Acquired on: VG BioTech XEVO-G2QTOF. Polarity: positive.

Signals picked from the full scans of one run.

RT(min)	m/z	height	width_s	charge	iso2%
5.14	127.041	1.6e2	1	-	-
5.14	345.298	1.6e2	1	-	-
5.15	169.083	3.2e2	2	-	-
5.15	171.995	2.1e2	1	-	-
5.15	677.280	2.3e2	2	-	-
5.15	225.149	1.8e2	2	-	-
5.15	102.032	1.5e2	2	-	-
5.15	153.130	1.3e2	1	-	-
5.15	365.150	2.3e2	1	-	-
5.15	698.402	1.3e2	1	-	-
5.15	147.932	1.3e2	4	-	-
5.15	576.296	1.3e2	3	-	-
5.15	209.156	1.4e2	3	-	-
5.16	139.988	1.3e2	2	-	-
5.16	223.988	1.5e2	2	-	-
5.16	441.305	1.4e2	1	-	-
5.16	199.991	1.3e2	6	-	-
5.16	365.141	3.1e2	1	-	-
5.16	153.126	1.7e2	5	-	-
5.16	551.228	1.5e2	1	-	-
5.16	171.150	1.3e2	1	-	-
5.17	89.506	1.5e2	3	-	-
5.17	573.269	2.1e2	5	-	-
5.17	154.990	1.7e2	4	-	-
5.17	181.122	1.4e2	4	-	-
5.17	471.268	1.2e2	3	-	-
5.17	572.269	3.0e2	6	-	-
5.17	453.264	2.1e2	4	-	-
5.17	123.115	1.4e2	3	-	-
5.17	190.957	1.3e2	8	-	-
5.17	169.121	1.2e2	7	-	-
5.18	158.003	1.6e2	12	-	-
5.20	325.111	1.2e2	8	-	-
5.21	149.931	1.4e2	5	-	-
5.21	139.113	1.2e2	2	-	-
5.23	611.305	3.0e2	4	-	-
5.23	286.635	1.9e2	3	-	-
5.23	156.989	1.1e2	8	-	-
5.24	322.600	2.3e2	3	-	-
5.24	373.155	1.5e2	8	-	-
5.24	549.230	1.4e2	8	-	-
5.26	777.330	3.0e2	7	-	-
5.26	348.664	2.8e2	6	-	-
5.26	226.130	1.4e2	4	-	-
5.26	125.058	1.3e2	8	-	-
5.27	567.219	2.1e2	5	-	-
5.27	153.090	1.8e2	7	-	-
5.29	415.632	3.3e2	5	-	-
5.31	415.233	1.2e2	8	-	-
5.35	451.257	1.4e2	8	-	-
5.36	549.210	3.1e2	6	-	-
5.36	265.157	1.7e2	10	-	-
5.36	548.198	1.3e2	3	-	-
5.36	342.146	1.2e2	6	-	-
5.36	142.117	1.2e2	4	-	-
5.37	147.930	1.2e2	6	-	-
5.38	584.246	2.0e2	5	-	-
5.38	154.987	1.2e2	2	-	-
5.38	565.216	3.1e2	7	-	-
5.38	102.034	1.5e2	4	-	-
5.38	527.187	1.2e2	5	-	-
5.39	184.983	2.4e2	5	-	-
5.39	795.373	1.9e2	4	-	-
5.39	155.109	1.5e2	5	-	-
5.40	576.308	2.4e2	3	-	-
5.41	590.265	2.1e2	5	-	-
5.42	199.985	1.4e2	6	-	-
5.43	405.274	2.3e2	3	-	-
5.43	163.037	1.9e2	4	-	-
5.43	342.226	1.9e2	3	-	-
5.44	501.312	3.2e2	3	-	-
5.44	425.298	1.3e2	3	-	-
5.44	796.368	2.5e2	4	-	-
5.44	171.992	2.4e2	8	-	-
5.44	149.930	1.4e2	3	-	-
5.45	169.979	2.8e2	2	-	-
5.45	403.150	1.4e2	3	-	-
5.45	112.018	3.2e2	9	-	-
5.45	130.964	3.0e2	5	-	-
5.45	797.376	2.3e2	3	1	-
5.45	466.270	1.4e2	4	-	-
5.48	267.172	1.9e2	4	-	-
5.48	391.167	1.6e2	4	-	-
5.48	111.520	1.4e2	6	-	-
5.48	578.323	1.2e2	3	-	-
5.49	569.252	2.1e2	8	-	-
5.49	149.934	2.0e2	4	-	-
5.49	471.270	2.0e2	5	-	-
5.50	409.161	3.7e2	3	-	-
5.50	569.242	2.6e2	4	-	-
5.50	366.156	1.2e2	2	-	-
5.50	171.100	1.1e2	3	-	-
5.50	311.207	2.9e2	2	-	-
5.50	155.105	2.0e2	5	-	-
5.50	285.189	1.4e2	2	-	-
5.50	151.075	1.3e2	5	-	-
5.50	147.932	1.2e2	2	-	-
5.51	436.248	2.0e2	2	-	-
5.51	195.140	1.4e2	2	-	-
5.51	549.200	1.2e2	4	-	-
5.51	142.125	1.7e2	3	-	-
5.51	90.505	1.6e2	2	-	-
5.51	425.284	1.4e2	3	-	-
5.51	123.083	1.4e2	3	-	-
5.52	453.272	2.3e2	5	-	-
5.52	169.979	2.3e2	3	-	-
5.52	552.239	2.2e2	2	-	-
5.52	182.961	1.5e2	2	-	-
5.52	153.125	2.3e2	4	-	-
5.52	142.120	1.2e2	2	-	-
5.52	169.975	2.3e2	3	-	-
5.52	184.985	2.3e2	2	-	-
5.52	135.116	1.6e2	1	-	-
5.53	186.956	2.5e2	6	-	-
5.53	128.949	1.8e2	1	-	-
5.53	794.353	1.4e2	7	-	-
5.53	556.274	1.9e2	2	-	-
5.53	139.989	1.5e2	8	-	-
5.53	778.361	1.4e2	1	-	-
5.53	182.985	1.4e2	2	-	-
5.54	549.215	3.3e2	3	-	-
5.54	575.299	1.8e2	6	-	-
5.55	251.164	1.2e2	2	-	-
5.56	504.282	2.1e2	7	-	-
5.56	450.232	1.8e2	7	-	-
5.56	209.152	1.2e2	12	-	-
5.57	487.252	2.5e2	5	-	-
5.57	451.242	2.5e2	7	-	-
5.59	468.251	3.6e2	6	-	-
5.59	469.251	2.7e2	7	-	-
5.59	566.232	1.6e2	7	-	-
5.59	1167.449	1.5e2	6	-	-
5.59	95.085	1.3e2	6	-	-
5.59	171.102	1.2e2	7	-	-
5.59	680.196	1.2e2	8	-	-
5.63	639.207	1.7e2	5	-	-
5.63	739.199	1.7e2	7	-	-
5.63	223.990	1.2e2	5	-	-
5.65	187.057	1.1e2	3	-	-
5.66	576.291	3.5e2	2	-	-
5.66	565.206	2.7e2	1	-	-
5.66	405.282	2.3e2	7	-	-
5.66	594.232	1.7e2	2	-	-
5.66	113.017	1.4e2	3	-	-
5.66	127.037	1.9e2	2	-	-
5.66	594.256	1.9e2	4	-	-
5.67	423.291	2.5e2	3	-	-
5.67	199.991	1.4e2	3	-	-
5.67	483.316	2.3e2	2	-	-
5.67	139.110	1.9e2	1	-	-
5.67	186.960	1.8e2	2	-	-
5.67	183.138	1.4e2	9	-	-
5.68	139.986	1.5e2	2	-	-
5.68	487.262	2.3e2	8	-	-
5.68	158.002	1.9e2	7	-	-
5.68	163.037	1.5e2	2	-	-
5.68	188.960	1.4e2	3	-	-
5.69	90.505	2.5e2	1	-	-
5.69	521.290	2.3e2	1	-	-
5.69	551.230	2.8e2	4	-	-
5.69	548.301	2.6e2	2	-	-
5.69	533.221	2.5e2	2	-	-
5.69	139.113	1.8e2	2	-	-
5.69	467.234	1.8e2	4	-	-
5.69	153.129	1.3e2	10	-	-
5.70	449.227	3.0e2	2	-	-
5.70	317.173	2.3e2	3	-	-
5.70	1044.489	1.9e2	2	-	-
5.70	112.518	1.5e2	2	-	-
5.70	199.982	1.3e2	2	-	-
5.70	543.222	1.2e2	4	-	-
5.71	549.316	3.0e2	2	-	-
5.71	467.241	2.7e2	4	-	-
5.71	365.139	2.7e2	2	-	-
5.71	169.980	2.4e2	5	-	-
5.71	157.122	1.8e2	8	-	-
5.71	433.322	1.4e2	2	-	-
5.71	547.313	1.4e2	1	-	-
5.71	609.170	1.3e2	5	-	-
5.71	90.503	1.1e2	5	-	-
5.71	405.287	1.3e2	6	-	-
5.72	442.302	3.2e2	2	-	-
5.72	535.235	2.9e2	3	-	-
5.72	139.989	1.3e2	3	-	-
5.73	451.249	3.4e2	5	-	-
5.73	546.310	2.7e2	4	-	-
5.73	423.295	2.4e2	5	-	-
5.73	784.418	1.4e2	4	-	-
5.73	281.152	1.2e2	5	-	-
5.73	433.327	2.8e2	3	-	-
5.73	595.383	2.4e2	5	-	-
5.73	186.957	2.3e2	11	-	-
5.73	381.133	1.2e2	4	-	-
5.74	1087.503	1.5e2	4	-	-
5.74	283.163	1.3e2	5	-	-
5.74	157.127	1.2e2	5	-	-
5.74	602.257	1.9e2	3	-	-
5.74	433.252	1.3e2	4	-	-
5.77	130.965	2.9e2	7	-	-
5.77	623.202	1.8e2	3	-	-
5.77	184.986	1.7e2	4	-	-
5.77	142.123	1.6e2	8	-	-
5.77	102.033	1.5e2	5	-	-
5.77	156.988	1.4e2	6	-	-
5.77	113.015	1.3e2	5	-	-
5.77	89.505	1.3e2	3	-	-
5.78	531.213	1.7e2	5	-	-
5.79	533.235	1.8e2	1	-	-
5.79	224.167	1.5e2	3	-	-
5.79	111.521	1.5e2	5	-	-
5.79	171.146	1.3e2	1	-	-
5.79	209.156	1.8e2	6	-	-
5.79	186.961	1.5e2	4	-	-
5.80	590.277	2.0e2	3	-	-
5.80	128.951	1.9e2	8	-	-
5.80	441.294	1.7e2	2	-	-
5.80	147.928	1.2e2	14	-	-
5.80	439.289	1.7e2	8	-	-
5.80	154.990	1.6e2	3	-	-
5.80	171.993	1.6e2	2	-	-
5.80	90.507	1.4e2	3	-	-
5.81	110.019	2.9e2	9	-	-
5.82	551.241	2.6e2	9	-	-
5.82	153.126	2.0e2	11	-	-
5.82	550.335	1.4e2	8	-	-
5.83	532.336	1.9e2	9	-	-
5.83	158.000	1.5e2	3	-	-
5.83	639.165	1.5e2	8	-	-
5.84	265.156	3.5e2	9	-	-
5.84	973.509	1.6e2	8	-	-
5.87	1173.460	3.6e2	7	-	-
5.87	107.085	2.9e2	8	-	-
5.87	151.074	2.7e2	8	-	-
5.87	533.184	1.7e2	8	-	-
5.87	1136.439	1.7e2	8	-	-
5.87	584.250	1.6e2	8	-	-
5.87	514.320	1.5e2	8	-	-
5.91	1153.427	3.2e2	5	-	-
5.91	630.303	3.1e2	7	-	-
5.91	449.232	2.4e2	8	-	-
5.91	1154.458	1.8e2	6	-	-
5.91	628.276	1.2e2	8	-	-
5.93	603.263	2.9e2	8	-	-
5.93	171.098	1.9e2	7	-	-
5.93	125.058	1.7e2	9	-	-
5.93	723.207	1.7e2	8	-	-
5.97	163.040	2.1e2	3	-	-
5.97	153.130	1.4e2	7	-	-
5.97	128.106	1.2e2	3	-	-
5.98	318.678	1.3e2	3	-	-
5.98	504.286	1.2e2	5	-	-
5.99	169.974	1.9e2	9	-	-
5.99	265.184	1.4e2	2	-	-
5.99	190.959	1.4e2	9	-	-
6.00	569.228	2.6e2	2	-	-
6.00	171.142	2.1e2	4	-	-
6.00	153.125	1.8e2	2	-	-
6.00	139.112	2.0e2	2	-	-
6.00	113.014	1.8e2	5	-	-
6.00	509.188	1.2e2	5	-	-
6.01	128.950	1.9e2	8	-	-
6.01	169.977	2.5e2	2	-	-
6.01	139.988	2.0e2	2	-	-
6.01	549.211	1.3e2	2	-	-
6.02	546.305	2.4e2	3	1	-
6.02	542.224	1.2e2	5	-	-
6.02	1005.542	3.1e2	3	-	-
6.02	449.234	2.4e2	4	-	-
6.03	153.126	2.3e2	5	-	-
6.03	142.122	1.8e2	7	-	-
6.03	381.141	1.7e2	4	-	-
6.03	171.100	1.5e2	3	-	-
6.05	381.134	2.0e2	5	-	-
6.05	163.035	1.9e2	9	-	-
6.05	199.988	1.3e2	6	-	-
6.06	548.312	3.0e2	5	-	-
6.06	541.228	2.4e2	3	-	-
6.06	184.984	2.0e2	8	-	-
6.06	133.100	1.8e2	2	-	-
6.06	109.100	1.4e2	3	-	-
6.07	90.506	2.3e2	4	-	-
6.07	171.994	1.6e2	3	-	-
6.07	209.155	1.2e2	1	-	-
6.07	567.213	2.7e2	3	-	-
6.07	186.953	2.2e2	2	-	-
6.07	141.983	1.4e2	1	-	-
6.07	558.308	1.7e2	2	-	-
6.07	158.003	1.5e2	9	-	-
6.07	186.982	1.2e2	3	-	-
6.08	149.930	1.6e2	1	-	-
6.08	558.285	1.3e2	5	-	-
6.08	188.960	1.5e2	3	-	-
6.08	190.958	1.3e2	1	-	-
6.08	159.963	1.2e2	2	-	-
6.09	147.931	1.2e2	6	-	-
6.09	225.150	1.5e2	1	-	-
6.09	139.986	1.5e2	3	-	-
6.10	186.957	2.3e2	4	-	-
6.10	111.521	2.2e2	1	-	-
6.10	113.099	1.6e2	1	-	-
6.10	182.963	1.6e2	3	-	-
6.10	163.038	1.5e2	2	-	-
6.10	171.994	1.2e2	1	-	-
6.10	128.954	1.9e2	2	-	-
6.10	169.124	1.7e2	2	-	-
6.10	209.150	1.2e2	3	-	-
6.10	156.987	1.2e2	3	-	-
6.11	102.034	1.8e2	1	-	-
6.11	184.987	2.2e2	3	-	-
6.11	149.932	1.8e2	2	-	-
6.11	171.144	1.3e2	3	-	-
6.12	224.168	1.7e2	3	-	-
6.12	128.946	1.2e2	1	-	-
6.12	525.221	2.2e2	1	-	-
6.13	139.990	1.7e2	2	-	-
6.13	295.229	1.7e2	1	-	-
6.13	191.165	1.6e2	2	-	-
6.13	156.993	1.3e2	2	-	-
6.13	170.088	1.3e2	2	-	-
6.13	213.145	3.5e2	1	-	-
6.13	470.270	1.8e2	1	-	-
6.13	293.212	1.4e2	3	-	-
6.13	157.998	1.3e2	2	-	-
6.13	530.310	1.4e2	2	-	-
6.13	109.103	1.3e2	2	-	-
6.13	140.994	1.3e2	2	-	-
6.13	113.019	1.2e2	7	-	-
6.13	125.093	1.2e2	4	-	-
6.13	504.289	2.3e2	1	-	-
6.14	525.228	3.2e2	3	-	-
6.14	169.974	2.9e2	1	-	-
6.14	223.987	1.5e2	2	-	-
6.14	171.149	1.2e2	4	-	-
6.14	470.263	1.9e2	1	-	-
6.14	284.177	1.6e2	2	-	-
6.14	191.161	1.5e2	2	-	-
6.14	184.981	1.4e2	1	-	-
6.14	225.191	1.2e2	3	-	-
6.15	123.080	2.5e2	1	-	-
6.15	182.987	1.6e2	5	-	-
6.15	469.256	3.6e2	4	-	-
6.15	504.298	3.0e2	2	-	-
6.15	213.152	1.7e2	2	-	-
6.15	504.306	2.1e2	3	-	-
6.15	130.967	2.7e2	2	-	-
6.16	141.983	1.2e2	2	-	-
6.16	239.163	1.7e2	1	-	-
6.16	133.100	1.4e2	2	-	-
6.16	110.024	1.2e2	1	-	-
6.16	182.960	1.2e2	1	-	-
6.17	90.503	2.4e2	3	-	-
6.17	172.104	2.3e2	3	-	-
6.17	154.991	1.5e2	4	-	-
6.17	190.958	1.5e2	2	-	-
6.17	195.995	1.4e2	2	-	-
6.17	128.948	1.3e2	2	-	-
6.17	184.977	1.2e2	2	-	-
6.17	112.518	1.1e2	3	-	-
6.17	213.144	1.6e2	2	-	-
6.17	156.989	1.1e2	2	-	-
6.17	295.228	2.1e2	2	-	-
6.17	182.984	1.4e2	2	-	-
6.17	213.149	1.1e2	3	-	-
6.18	153.122	1.3e2	6	-	-
6.18	567.216	3.1e2	3	-	-
6.18	533.222	2.7e2	3	-	-
6.18	184.985	2.4e2	2	-	-
6.18	209.150	1.8e2	5	-	-
6.19	142.121	1.9e2	5	-	-
6.19	128.951	1.6e2	1	-	-
6.19	407.299	1.2e2	1	-	-
6.19	147.931	1.1e2	5	-	-
6.19	625.219	1.2e2	4	-	-
6.20	186.960	1.6e2	4	-	-
6.20	550.213	1.5e2	2	-	-
6.20	91.504	1.4e2	2	-	-
6.20	443.321	1.3e2	1	-	-
6.20	568.231	2.1e2	5	-	-
6.20	517.218	2.0e2	4	-	-
6.20	158.002	1.4e2	3	-	-
6.20	169.980	2.6e2	5	-	-
6.21	397.131	2.0e2	2	-	-
6.21	195.992	1.3e2	5	-	-
6.21	163.036	1.2e2	3	-	-
6.21	517.241	1.5e2	3	-	-
6.24	533.213	3.6e2	5	-	-
6.24	437.262	2.5e2	5	-	-
6.24	485.255	2.1e2	3	-	-
6.24	391.262	1.7e2	3	-	-
6.24	455.276	1.2e2	5	-	-
6.24	154.990	1.2e2	4	-	-
6.25	586.276	3.1e2	3	-	-
6.25	614.284	1.4e2	3	-	-
6.25	607.199	3.2e2	2	-	-
6.25	1138.464	3.1e2	2	1	-
6.25	1138.504	2.7e2	2	-	-
6.25	365.142	2.3e2	5	-	-
6.26	239.184	2.6e2	2	-	-
6.26	107.085	2.1e2	3	-	-
6.26	1039.494	2.0e2	2	1	-
